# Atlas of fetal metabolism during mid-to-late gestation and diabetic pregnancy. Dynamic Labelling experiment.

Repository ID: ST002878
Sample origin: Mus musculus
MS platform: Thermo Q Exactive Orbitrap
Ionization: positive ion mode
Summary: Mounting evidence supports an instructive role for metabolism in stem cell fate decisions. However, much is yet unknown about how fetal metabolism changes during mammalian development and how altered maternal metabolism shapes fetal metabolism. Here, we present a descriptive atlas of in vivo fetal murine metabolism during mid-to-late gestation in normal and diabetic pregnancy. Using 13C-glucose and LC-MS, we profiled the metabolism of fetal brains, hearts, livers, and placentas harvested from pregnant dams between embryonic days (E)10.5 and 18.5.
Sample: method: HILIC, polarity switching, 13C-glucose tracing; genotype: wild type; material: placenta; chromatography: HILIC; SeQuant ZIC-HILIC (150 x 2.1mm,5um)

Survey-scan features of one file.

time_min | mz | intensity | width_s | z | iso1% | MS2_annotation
15.51 | 318.8993 | 2.3e5 | 14 | 1 | 2 |
15.51 | 486.8375 | 2.3e5 | 27 | 1 | 5 |
15.51 | 552.8094 | 2.1e5 | 27 | 1 | 6 |
15.51 | 424.8633 | 1.7e5 | 17 | 1 | 5 |
15.51 | 402.8815 | 1.6e5 | 20 | 1 | 3 |
15.51 | 208.9381 | 1.4e5 | 17 | - | - |
15.51 | 212.0324 | 1.4e5 | 17 | 1 | 7 |
15.63 | 112.9799 | 3.2e5 | 14 | - | - |
15.63 | 258.9359 | 1.3e5 | 17 | - | - |
15.75 | 144.9272 | 1.1e6 | 14 | 1 | 1 |
15.75 | 250.8911 | 1.4e5 | 14 | - | - |
15.75 | 290.8834 | 1.3e5 | 10 | - | - |
15.80 | 94.9299 | 5.6e5 | 10 | - | - |
15.80 | 282.8387 | 1.2e5 | 14 | - | - |
15.92 | 176.8749 | 9.3e6 | 10 | 1 | 1 |
15.92 | 160.9011 | 1.8e6 | 24 | 1 | 1 |
15.92 | 298.8127 | 2.8e5 | 20 | 1 | 2 |
15.92 | 216.8673 | 1.7e5 | 20 | - | - |
15.97 | 250.0503 | 1.2e6 | 31 | 1 | 7 | C7H17KNO4S+
15.97 | 314.7865 | 7.1e5 | 14 | 1 | 2 |
15.97 | 96.9280 | 5.2e5 | 20 | - | - |
15.97 | 232.8412 | 5.1e5 | 14 | - | - |
15.97 | 370.7528 | 2.3e5 | 14 | - | - |
15.97 | 243.9800 | 2.1e5 | 24 | 1 | 4 |
15.97 | 180.8711 | 1.7e5 | 14 | - | - |
15.97 | 276.8308 | 1.3e5 | 14 | - | - |
15.97 | 234.8393 | 1.3e5 | 14 | - | - |
16.26 | 282.8388 | 1.2e5 | 14 | - | - |
16.37 | 144.9272 | 6.2e5 | 31 | 1 | 1 |
16.66 | 234.9172 | 1.6e5 | 97 | - | - |
16.72 | 274.9095 | 1.2e5 | 69 | 1 | 3 |
16.83 | 128.9534 | 7.9e5 | 124 | 1 | 1 |
16.94 | 114.0914 | 1.4e5 | 110 | - | - |
17.00 | 171.1125 | 2.2e5 | 143 | - | - | C8H15N2O2+
17.98 | 79.0217 | 4.4e5 | 72 | - | - |
18.79 | 171.1125 | 2.5e5 | 107 | - | - | C8H15N2O2+
19.01 | 188.1755 | 9.5e5 | 75 | 1 | 11 | N1-Acetylspermidine, C9H21N3O [M+H]+
19.18 | 79.0217 | 4.4e5 | 34 | - | - |
19.52 | 79.0217 | 4.4e5 | 10 | - | - |
19.69 | 171.1126 | 2.6e5 | 44 | - | - | C8H15N2O2+
20.19 | 171.1126 | 2.7e5 | 30 | - | - | C8H15N2O2+
20.46 | 171.1125 | 3.0e5 | 16 | - | - | C8H15N2O2+
21.57 | 214.0904 | 3.2e5 | 418 | - | - |
21.95 | 212.0947 | 6.8e6 | 418 | 1 | 7 | C7H18NO4S+
21.95 | 143.0394 | 1.5e5 | 379 | 1 | 5 |
22.00 | 79.0217 | 5.2e5 | 49 | - | - |
22.00 | 171.1126 | 3.3e5 | 112 | - | - | C8H15N2O2+
22.95 | 234.0765 | 7.1e5 | 363 | - | - | C7H17NNaO4S+
23.00 | 316.1875 | 1.8e5 | 14 | - | - |
23.00 | 383.2165 | 1.5e5 | 17 | 1 | 20 |
23.00 | 365.2061 | 1.4e5 | 17 | 1 | 18 |
23.05 | 276.1952 | 3.3e6 | 17 | 1 | 19 | C17H26NO2+
23.05 | 172.1330 | 6.7e5 | 16 | 1 | 10 | C9H18NO2+
23.05 | 228.1954 | 6.6e5 | 13 | 1 | 12 | C13H26NO2+
23.05 | 149.0232 | 6.3e5 | 13 | 1 | 9 |
23.05 | 109.1014 | 3.6e5 | 16 | 1 | 9 | C8H13+
23.05 | 155.1064 | 2.9e5 | 16 | 1 | 8 |
23.05 | 290.2682 | 2.8e5 | 13 | 1 | 15 |
23.05 | 234.1847 | 2.3e5 | 17 | 1 | 16 |
23.05 | 220.1328 | 1.9e5 | 13 | 1 | 14 |
23.05 | 161.0959 | 1.5e5 | 13 | - | - |
23.05 | 173.1170 | 1.5e5 | 16 | 1 | 10 |
23.05 | 205.0857 | 1.4e5 | 13 | 1 | 12 |
23.11 | 279.0927 | 2.0e6 | 13 | 1 | 20 |
23.11 | 338.3409 | 1.8e6 | 10 | 1 | 23 |
23.11 | 256.2630 | 1.8e5 | 10 | - | - |
23.17 | 171.1126 | 4.3e5 | 43 | - | - | C8H15N2O2+
23.17 | 114.0914 | 2.0e5 | 429 | - | - |
23.27 | 202.1799 | 1.6e5 | 33 | 1 | 13 |
23.33 | 663.4521 | 2.4e5 | 20 | 1 | 46 |
23.33 | 144.9820 | 1.6e5 | 33 | 1 | 5 |
23.33 | 680.4787 | 1.2e5 | 20 | 1 | 43 |
23.61 | 79.0217 | 3.6e5 | 20 | - | - |
23.66 | 171.1125 | 3.6e5 | 77 | - | - | C8H15N2O2+
23.88 | 369.0224 | 1.6e5 | 54 | 1 | 19 |
24.56 | 79.0217 | 3.5e5 | 54 | - | - |
24.56 | 114.0914 | 1.8e5 | 27 | - | - |
24.89 | 112.1122 | 4.9e6 | 130 | - | - | C7H14N+
25.00 | 171.1125 | 3.7e5 | 17 | - | - | C8H15N2O2+
25.06 | 79.0217 | 3.6e5 | 44 | - | - |
25.22 | 114.0914 | 1.8e5 | 33 | - | - |
25.28 | 171.1125 | 4.1e5 | 20 | - | - | C8H15N2O2+
25.56 | 114.0913 | 1.8e5 | 20 | - | - |
25.62 | 171.1125 | 4.0e5 | 24 | - | - | C8H15N2O2+
25.62 | 79.0217 | 3.4e5 | 24 | - | - |
25.67 | 130.1589 | 1.9e5 | 17 | - | - |
25.95 | 114.0914 | 1.8e5 | 30 | - | - |
26.68 | 79.0217 | 3.2e5 | 44 | - | - |
26.74 | 114.0914 | 1.8e5 | 44 | - | - |
27.07 | 171.1125 | 4.3e5 | 80 | - | - | C8H15N2O2+
27.57 | 79.0217 | 3.3e5 | 20 | - | - |
27.74 | 130.1589 | 1.6e6 | 44 | 1 | 9 |
